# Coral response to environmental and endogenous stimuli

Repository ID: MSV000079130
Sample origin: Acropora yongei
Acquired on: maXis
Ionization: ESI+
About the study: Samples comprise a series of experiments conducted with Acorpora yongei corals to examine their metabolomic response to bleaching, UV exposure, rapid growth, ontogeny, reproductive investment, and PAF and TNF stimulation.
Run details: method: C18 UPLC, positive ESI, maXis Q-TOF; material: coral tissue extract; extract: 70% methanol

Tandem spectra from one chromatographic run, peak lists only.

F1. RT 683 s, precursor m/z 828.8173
ABUNDANT [over 50%]:
226.931
LESS ABUNDANT [15 to 50%]:
422.840 216.908 420.852 362.897 352.869 430.875 294.911 693.331 197.958 336.905 556.826 200.932 218.908 282.171 472.845 446.863 498.860

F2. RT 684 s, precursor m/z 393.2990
ABUNDANT [over 50%]:
252.062 331.149 113.034 129.959 174.086 150.088 174.996 107.937 226.924 391.145
LESS ABUNDANT [15 to 50%]:
158.928 263.109 281.104

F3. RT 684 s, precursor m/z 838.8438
ABUNDANT [over 50%]:
226.899 294.873 430.814 362.841
LESS ABUNDANT [15 to 50%]:
377.895 498.876 355.825 197.029 352.806 666.686 158.928 460.799 200.902 364.849 634.745 227.908 263.065 282.872

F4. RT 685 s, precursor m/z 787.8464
ABUNDANT [over 50%]:
226.899
LESS ABUNDANT [15 to 50%]:
446.807 243.879 294.877 378.840 107.947 110.075 310.857 380.867 362.840 372.137 741.533 448.735 450.925 336.855 174.909 302.115 625.717

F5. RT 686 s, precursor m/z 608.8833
ABUNDANT [over 50%]:
200.906
LESS ABUNDANT [15 to 50%]:
134.972 226.899
LOW ABUNDANCE [up to 15%]:
336.853 294.883 158.927 208.841 268.868 239.040 295.085 265.929 271.924 197.933 419.141 424.782 263.146 205.074 548.264

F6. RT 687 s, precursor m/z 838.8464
ABUNDANT [over 50%]:
226.937 294.918
LESS ABUNDANT [15 to 50%]:
362.900 430.891 227.939 296.921 498.862 319.234 502.077 462.858 658.040
LOW ABUNDANCE [up to 15%]:
293.860 432.897 684.755 429.813 200.941 683.797 704.412

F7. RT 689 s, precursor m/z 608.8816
ABUNDANT [over 50%]:
200.952
LESS ABUNDANT [15 to 50%]:
158.966 270.973 226.948 135.001
LOW ABUNDANCE [up to 15%]:
249.157 606.393 491.329 392.189 197.975 207.911 244.980 410.871 336.250 607.340 267.120 362.925 129.994

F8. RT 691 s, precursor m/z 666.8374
ABUNDANT [over 50%]:
200.958
LESS ABUNDANT [15 to 50%]:
326.894 664.477 226.954 561.342 190.928 192.925 465.233 352.923 563.405 197.984 258.913 492.864
LOW ABUNDANCE [up to 15%]:
120.986 257.928 310.128 336.989 206.886

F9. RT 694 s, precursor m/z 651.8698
ABUNDANT [over 50%]:
226.978
LESS ABUNDANT [15 to 50%]:
243.971 245.001 320.905 393.356 219.089 409.300 649.561
LOW ABUNDANCE [up to 15%]:
158.983 169.100 333.214 380.989 216.956 564.725 353.944 311.028 294.977 385.064

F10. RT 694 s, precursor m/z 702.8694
ABUNDANT [over 50%]:
226.987
LESS ABUNDANT [15 to 50%]:
294.984 362.982 158.989 430.989
LOW ABUNDANCE [up to 15%]:
200.981 269.003 413.307 422.912 411.004 421.501 227.998 371.066 374.078 353.965 501.986 363.070 700.062

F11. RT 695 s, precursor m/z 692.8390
ABUNDANT [over 50%]:
226.988
LESS ABUNDANT [15 to 50%]:
352.960 218.950 628.578 158.984 216.957 284.115 691.049 286.963 228.996 422.949
LOW ABUNDANCE [up to 15%]:
570.966 637.662 265.149 355.138 294.987 127.170 266.002

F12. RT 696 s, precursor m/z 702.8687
ABUNDANT [over 50%]:
226.999
LOW ABUNDANCE [up to 15%]:
159.000 295.003 362.999 431.004 137.051 363.030 200.994 227.047 286.974 297.066 567.545 216.964 296.095 295.996 414.356 137.083 135.031
